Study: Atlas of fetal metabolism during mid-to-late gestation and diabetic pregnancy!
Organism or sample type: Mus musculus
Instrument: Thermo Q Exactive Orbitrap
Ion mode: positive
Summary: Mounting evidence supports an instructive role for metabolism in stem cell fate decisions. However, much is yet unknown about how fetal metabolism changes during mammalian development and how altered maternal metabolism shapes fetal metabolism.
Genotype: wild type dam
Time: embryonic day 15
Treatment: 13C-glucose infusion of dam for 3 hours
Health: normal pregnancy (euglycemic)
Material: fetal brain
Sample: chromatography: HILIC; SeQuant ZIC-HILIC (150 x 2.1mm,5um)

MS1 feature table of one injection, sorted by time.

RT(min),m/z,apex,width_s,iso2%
12.26,399.1424,4.4e4,129,-
12.26,249.0659,3.2e4,14,-
12.26,231.0681,3.1e4,14,-
12.26,267.0576,2.9e4,14,-
12.26,266.0771,2.2e4,14,-
12.26,363.0445,1.9e4,17,-
12.26,445.1625,9.3e3,34,-
12.26,202.1430,9.1e3,100,-
12.26,154.9895,8.3e3,76,-
12.32,147.0914,2.2e5,26,-
12.32,315.1984,1.1e5,13,-
12.32,315.1860,1.0e5,17,-
12.32,185.0678,7.3e4,13,-
12.32,251.1338,7.2e4,20,-
12.32,147.1240,7.1e4,36,-
12.32,337.1803,6.7e4,13,-
12.32,210.1076,5.7e4,20,-
12.32,289.0518,4.6e4,14,-
12.32,337.1678,4.6e4,13,-
12.32,267.1114,4.1e4,20,-
12.32,267.0700,3.7e4,17,-
12.32,226.0850,3.3e4,43,-
12.32,331.1631,3.2e4,10,-
12.32,423.1804,2.8e4,17,-
12.32,207.0909,2.5e4,36,-
12.32,207.0498,2.1e4,13,-
12.32,164.0910,1.2e4,123,-
12.32,342.1682,9.0e3,34,-
12.32,200.1828,8.7e3,96,-
12.32,253.1314,8.6e3,13,-
12.37,147.0651,2.1e5,23,-
12.37,147.1602,1.1e5,26,-
12.37,512.1453,6.3e4,33,-
12.37,147.1020,5.8e4,19,-
12.37,276.1943,5.2e4,596,-
12.37,317.2166,4.6e4,20,-
12.37,340.1879,4.6e4,20,-
12.37,212.1076,4.4e4,76,-
12.37,636.2530,3.9e4,23,-
12.37,260.1703,3.6e4,26,-
12.37,212.0673,2.2e4,69,-
12.37,74.0234,2.0e4,29,-
12.37,225.0889,1.4e4,33,-
12.37,160.1325,1.1e4,184,-
12.37,200.1635,1.1e4,464,-
12.37,271.2254,8.5e3,130,-
12.42,191.1017,2.3e5,26,-
12.42,490.1629,1.9e5,26,-
12.42,84.0810,1.6e5,20,-
12.42,212.1273,1.5e5,40,-
12.42,129.1017,1.2e5,26,-
12.42,213.0931,9.1e4,19,-
12.42,621.5664,3.7e4,23,-
12.42,204.1334,3.4e4,26,-
12.42,506.1266,2.9e4,29,-
12.42,101.1072,1.3e4,16,-
12.48,935.3524,3.8e4,13,-
12.48,73.9022,3.7e4,13,-
12.48,385.2423,3.6e4,23,-
12.48,147.2544,3.3e4,33,-
12.48,322.0497,3.2e4,16,-
12.48,212.1107,3.1e4,56,-
12.48,186.1228,2.5e4,33,-
12.48,216.6306,2.4e4,23,-
12.48,147.0843,2.4e4,26,-
12.48,141.1128,2.3e4,696,-
12.48,117.0696,2.1e4,594,-
12.48,827.1939,2.0e4,13,-
12.48,439.2083,2.0e4,20,-
12.48,322.1061,1.9e4,20,-
12.48,166.0488,1.7e4,23,-
12.48,212.3405,1.6e4,49,-
12.48,491.1498,1.3e4,23,-
12.48,114.0547,1.3e4,393,-
12.48,338.3397,1.1e4,69,-
12.48,183.1008,1.1e4,490,-
12.48,229.1983,9.8e3,227,-
12.53,339.1014,2.1e5,20,-
12.53,425.1378,2.0e5,17,-
12.53,276.0698,1.7e5,20,-
12.53,194.0438,1.1e5,20,-
12.53,286.0542,1.1e5,20,-
12.53,258.0594,9.1e4,20,-
12.53,212.0538,9.1e4,20,-
12.53,679.2665,6.3e4,20,-
12.53,986.1911,6.3e4,17,-
12.53,353.1171,6.0e4,20,-
12.53,681.0969,5.8e4,17,-
12.53,811.2211,5.7e4,20,41
12.53,533.1616,5.0e4,23,-
12.53,147.1269,4.6e4,16,-
12.53,147.1371,4.3e4,23,-
12.53,981.2370,3.4e4,13,-
12.53,240.0489,3.2e4,13,-
12.53,80.5180,2.8e4,17,-
12.53,643.1419,2.7e4,17,-
12.53,129.0169,2.5e4,17,-
12.53,146.9710,2.1e4,17,-
12.53,112.0755,2.1e4,36,-
12.53,546.1568,1.9e4,16,-
12.53,176.0331,1.8e4,13,-
12.53,215.1016,1.4e4,90,-
12.53,130.0803,1.4e4,23,-
12.53,184.1325,1.3e4,36,-
12.53,147.0798,1.2e4,20,-
12.53,187.0956,1.1e4,227,-
12.59,147.1067,1.9e5,30,-
12.59,212.0578,1.2e5,30,-
12.59,385.0707,7.3e4,29,-
12.59,492.1801,7.1e4,17,-
12.59,687.1077,6.4e4,26,-
12.59,147.1344,4.9e4,29,-
12.59,147.1386,4.4e4,17,-
12.59,571.1174,3.8e4,20,-
12.59,212.1376,2.9e4,43,-
12.59,617.9450,2.4e4,40,-
12.59,367.1327,2.4e4,23,-
12.59,876.2091,1.6e4,17,-
12.59,238.1787,1.5e4,380,-
12.59,394.1870,1.2e4,46,-
12.59,384.2188,1.2e4,37,-
12.59,251.1589,1.1e4,17,-
12.59,220.1764,1.0e4,29,-
12.59,225.1220,1.0e4,133,-
12.64,175.0892,1.1e5,310,-
12.64,174.1229,7.5e4,23,-
12.64,229.1533,3.7e4,30,-
12.64,490.1483,3.5e4,33,-
12.64,212.0772,3.2e4,30,-
12.64,382.1982,3.1e4,29,-
12.64,177.1014,3.0e4,43,-
12.64,160.0748,2.8e4,33,-
12.64,401.0479,2.8e4,29,-
12.64,123.5939,2.7e4,20,-
12.64,492.1374,2.6e4,29,-
12.64,247.1770,2.3e4,30,-
12.64,710.5041,2.2e4,17,-
12.64,342.2005,1.9e4,20,-
12.64,262.0492,1.7e4,33,-
12.64,348.0699,1.4e4,17,-
12.64,710.6465,1.2e4,30,-
12.64,201.1115,1.2e4,370,-
12.64,423.0295,1.1e4,13,-
12.64,206.1015,1.1e4,13,-
12.64,104.0822,1.1e4,137,-
12.64,136.0751,1.1e4,225,-
12.64,211.1684,8.7e3,101,-
12.64,104.0591,8.3e3,105,-
12.70,212.0618,1.1e5,42,-
12.70,212.1235,5.1e4,17,-
12.70,621.1910,3.9e4,16,-
12.70,300.1932,2.0e4,66,-
12.70,316.1601,1.8e4,36,-
12.70,162.1119,1.3e4,77,-
12.70,202.1062,9.9e3,245,-
12.70,272.2569,9.1e3,43,-
12.70,171.0877,9.0e3,23,-
12.70,226.1065,8.3e3,16,-
12.76,366.0386,1.1e5,27,-
12.76,212.0725,4.3e4,23,-
12.76,407.0525,3.3e4,23,-
12.76,388.0206,2.8e4,17,-
12.76,382.0125,1.8e4,29,-
12.76,267.0703,1.7e4,20,-
12.76,337.1804,1.7e4,13,-
12.76,289.0520,1.6e4,20,-
12.76,267.0577,1.6e4,20,-
12.76,201.1586,1.4e4,59,-
12.76,359.1621,1.2e4,13,-
12.76,218.1376,1.0e4,505,-
12.81,191.0758,1.3e5,23,-
12.81,175.1317,8.5e4,30,-
12.81,175.0557,7.2e4,13,-
12.81,212.1138,5.3e4,33,-
12.81,209.0739,4.8e4,26,-
12.81,243.1360,1.8e4,60,-
12.81,266.0772,1.7e4,23,-
12.86,175.1024,1.0e5,16,-
12.86,175.1795,7.9e4,26,-
12.86,70.0648,4.2e4,13,-
12.86,231.0682,2.3e4,20,-
12.86,249.0659,1.7e4,30,-
12.86,262.1423,1.1e4,337,-
12.86,207.0499,1.1e4,13,-
12.92,175.0571,1.2e5,30,-
12.92,175.1352,1.1e5,20,-
12.92,175.1284,7.0e4,30,-
12.92,175.1818,6.1e4,27,-
12.92,175.0980,5.0e4,27,-
12.92,157.1693,4.9e4,73,-
12.92,365.1863,1.5e4,13,-
12.92,87.0785,1.3e4,26,-
12.92,180.1010,9.7e3,118,-
12.92,157.1065,9.7e3,13,-
12.92,198.1225,9.5e3,102,-
12.92,118.0722,8.7e3,190,-
12.92,145.0965,7.6e3,324,-
12.92,153.0500,7.1e3,49,-
12.97,158.0917,2.0e5,33,-
12.97,349.2286,1.6e5,17,-
12.97,70.0648,5.3e4,13,-
12.97,178.1281,3.9e4,36,-
12.97,180.0436,3.5e4,334,-
12.97,235.0552,2.2e4,26,-
12.97,179.0896,2.1e4,23,-
12.97,371.1981,2.0e4,16,-
12.97,621.6917,2.0e4,39,-
12.97,290.2673,1.6e4,403,-
12.97,709.6441,1.4e4,39,-
12.97,82.0140,1.0e4,134,-
12.97,169.0851,1.0e4,259,-
12.97,253.1786,9.4e3,471,-
12.97,172.1690,8.7e3,43,-
12.97,190.1433,7.3e3,39,-
12.97,536.1613,6.3e3,20,-
13.03,175.1261,2.0e5,33,-
13.03,219.0817,1.7e5,26,-
13.03,175.1082,9.5e4,33,-
13.03,219.1075,7.8e4,27,-
13.03,371.2103,7.5e4,20,-
13.03,175.1489,5.8e4,29,-
13.03,175.0987,4.6e4,26,-
13.03,295.0761,4.5e4,26,-
13.03,254.0910,3.8e4,27,-
13.03,213.0736,3.8e4,23,-
13.03,317.0579,3.3e4,23,-
13.03,175.3027,3.1e4,29,-
13.03,130.0970,2.9e4,33,-
13.03,408.1862,2.2e4,20,-
13.03,393.1920,2.0e4,16,-
13.03,235.0970,1.9e4,26,-
13.03,277.0715,1.8e4,30,-
13.03,157.1077,1.7e4,13,-
13.03,391.0504,1.6e4,36,-
13.03,368.1940,1.4e4,23,-
13.03,313.0735,1.4e4,23,-
13.03,393.1797,1.2e4,13,-
13.03,198.0963,1.1e4,46,-
13.03,180.0734,1.1e4,16,-
13.03,430.1684,9.7e3,13,-
13.03,295.1174,9.4e3,16,-
13.03,343.0432,7.7e3,16,-
13.03,181.1210,7.7e3,26,-
13.03,113.0707,7.5e3,16,-
13.03,216.1588,7.4e3,49,-
13.08,175.0905,2.2e5,13,-
13.08,175.1244,1.3e5,33,-
13.08,238.1135,9.3e4,30,15
13.08,257.1516,5.5e4,23,-
13.08,237.0797,5.4e4,30,-
13.08,259.0739,2.6e4,23,-
13.08,253.0949,1.9e4,36,-
13.08,284.1952,1.5e4,43,-
13.08,73.0632,1.2e4,29,-
13.08,143.0478,9.7e3,317,-
13.08,187.1070,9.3e3,64,-
13.08,221.0731,8.1e3,33,-
13.14,123.0400,1.4e5,486,-
13.14,255.0961,9.4e4,33,-
13.14,212.0495,1.7e4,36,-
13.14,317.0454,1.4e4,26,-
13.14,621.8169,1.4e4,43,-
13.14,354.0338,1.3e4,163,-
13.14,570.9955,9.7e3,84,-
13.14,370.2315,8.8e3,131,-
13.14,239.0770,8.4e3,13,-
13.14,185.1529,8.4e3,338,-
13.14,172.1091,8.2e3,27,-
13.14,103.0865,7.6e3,29,-
13.19,174.9347,1.6e4,23,-
13.19,212.1345,1.5e4,20,-
13.19,176.9608,8.3e3,113,-
13.19,193.1426,7.5e3,37,-
13.25,164.0661,2.3e5,440,-
13.25,178.9853,1.1e4,105,-
13.25,188.0910,8.4e3,311,-
13.25,331.0004,7.6e3,338,-
13.25,205.0033,7.1e3,90,-
13.25,330.2006,5.9e3,13,-
13.30,275.0895,3.0e4,270,-
13.30,180.9032,9.3e3,205,-
13.30,226.1066,8.4e3,163,-
13.30,336.9131,7.9e3,16,-
13.35,175.1030,4.4e4,30,-
13.35,201.9719,2.0e4,211,-
13.35,164.0077,9.3e3,127,-
13.35,151.0859,7.5e3,136,-
13.35,123.0067,7.0e3,284,-
13.41,212.0900,1.7e5,44,-
13.41,142.9474,7.3e4,214,-
13.41,203.0057,3.8e4,211,-
13.41,212.0727,3.7e4,20,-
13.41,125.0375,1.9e4,430,-
13.41,218.9832,1.6e4,197,-
13.41,277.1976,1.1e4,169,-
13.41,164.0910,1.0e4,345,-
13.41,244.0322,9.4e3,139,-
13.41,186.9109,8.6e3,143,-
13.41,239.9311,8.1e3,284,-
13.41,147.1678,8.1e3,365,-
13.41,206.1015,7.6e3,281,-
13.41,384.2189,7.6e3,150,-
13.41,225.0191,6.6e3,243,-
13.41,191.1270,6.4e3,20,-
13.41,353.2049,5.9e3,40,-
13.41,244.9319,5.9e3,52,-
13.41,104.0589,5.5e3,20,-
13.47,451.1170,1.3e5,17,9
13.47,473.0992,5.0e4,20,-
13.47,252.1618,3.1e4,27,-
13.47,189.1234,2.8e4,24,-
13.47,212.0118,2.7e4,79,-
13.47,163.0321,2.4e4,304,-
13.47,495.0819,1.1e4,13,-
13.47,332.0520,8.5e3,194,-
13.47,153.1266,7.6e3,332,-
13.47,214.1790,6.8e3,285,-
13.52,144.1124,5.2e4,27,-
13.52,400.2208,3.5e4,27,-
13.52,189.1073,3.5e4,14,-
13.52,217.9489,1.6e4,242,-
13.52,189.1525,1.6e4,14,-
13.52,172.1069,1.3e4,20,-
13.52,189.1164,1.3e4,13,-
13.52,165.0697,1.3e4,246,-
13.52,158.9212,1.0e4,149,-
13.52,215.0151,8.9e3,124,-
13.52,180.0857,7.3e3,273,-
13.52,354.0215,6.8e3,119,-
13.52,198.0064,6.8e3,114,-
13.52,213.1224,6.4e3,174,-
13.58,190.1309,8.1e4,24,-
13.58,211.1157,5.4e4,27,-
13.58,166.0637,3.1e4,327,-
13.58,274.0555,2.4e4,287,-
13.58,233.0975,1.5e4,24,-
13.58,252.1289,1.4e4,27,-
13.58,309.0923,1.3e4,33,-
13.58,251.0951,8.7e3,20,-
13.58,340.0270,8.6e3,277,-
13.58,233.1229,8.6e3,24,-
13.58,250.1788,6.9e3,202,-
13.58,342.1681,6.7e3,332,-
13.63,189.1045,4.3e4,17,-
13.63,189.1268,3.8e4,14,-
13.63,189.1595,3.0e4,17,-
13.63,189.1420,2.9e4,24,-
13.63,223.9532,2.0e4,280,-
13.63,220.9241,2.0e4,222,-
13.63,189.1216,1.5e4,33,-
13.63,189.1691,1.4e4,14,-
13.63,827.9172,5.4e3,24,-
13.69,222.9198,1.4e4,208,-
13.69,189.0986,9.8e3,17,-
13.69,137.9797,6.6e3,216,-
13.69,112.0755,5.8e3,291,-
13.69,356.0038,5.6e3,45,-
13.69,245.1483,5.1e3,91,-
13.75,212.0531,1.7e4,55,-
13.75,242.9981,1.5e4,201,-
13.75,290.0330,1.2e4,294,-
13.75,157.0278,1.1e4,351,-
13.80,165.0667,2.4e4,436,-
13.80,312.9986,8.8e3,267,-
13.80,300.2005,5.9e3,70,-
13.86,262.8867,8.5e4,28,-
13.86,274.9577,8.4e4,28,-
13.86,284.8685,4.8e4,28,-
13.86,279.9132,4.7e4,28,-
13.86,366.9085,1.2e4,21,-
13.86,320.9266,9.2e3,28,-
13.86,469.0182,8.1e3,21,-
13.86,360.9042,7.1e3,25,-
13.86,249.1948,5.7e3,46,-
13.86,183.1371,4.6e3,35,-
13.92,306.8502,1.6e4,25,-
13.92,325.8942,1.0e4,21,-
13.92,300.8423,8.5e3,18,-
13.92,344.9268,8.0e3,21,-
13.92,473.9732,6.9e3,18,-
13.92,325.8828,5.9e3,18,-
13.98,153.0499,5.3e3,25,-
14.10,212.0728,2.1e4,39,-
14.10,186.1845,5.5e3,64,-
14.16,156.9899,5.2e3,88,-
14.16,221.0730,4.6e3,28,-
14.22,342.8525,4.4e4,25,-
14.22,212.0116,2.3e4,21,-
14.22,212.1231,1.9e4,14,-
14.22,386.8158,1.3e4,25,-
14.22,270.1796,7.9e3,236,-
14.22,342.2003,6.0e3,109,-
14.22,416.8702,5.9e3,14,-
14.22,314.1774,5.8e3,21,-
14.22,227.1992,5.8e3,32,-
14.22,154.0855,5.3e3,53,-
14.22,371.3134,5.3e3,39,-
14.22,129.0905,4.6e3,49,-
14.22,353.2051,4.6e3,53,-
14.22,255.2306,4.4e3,18,-
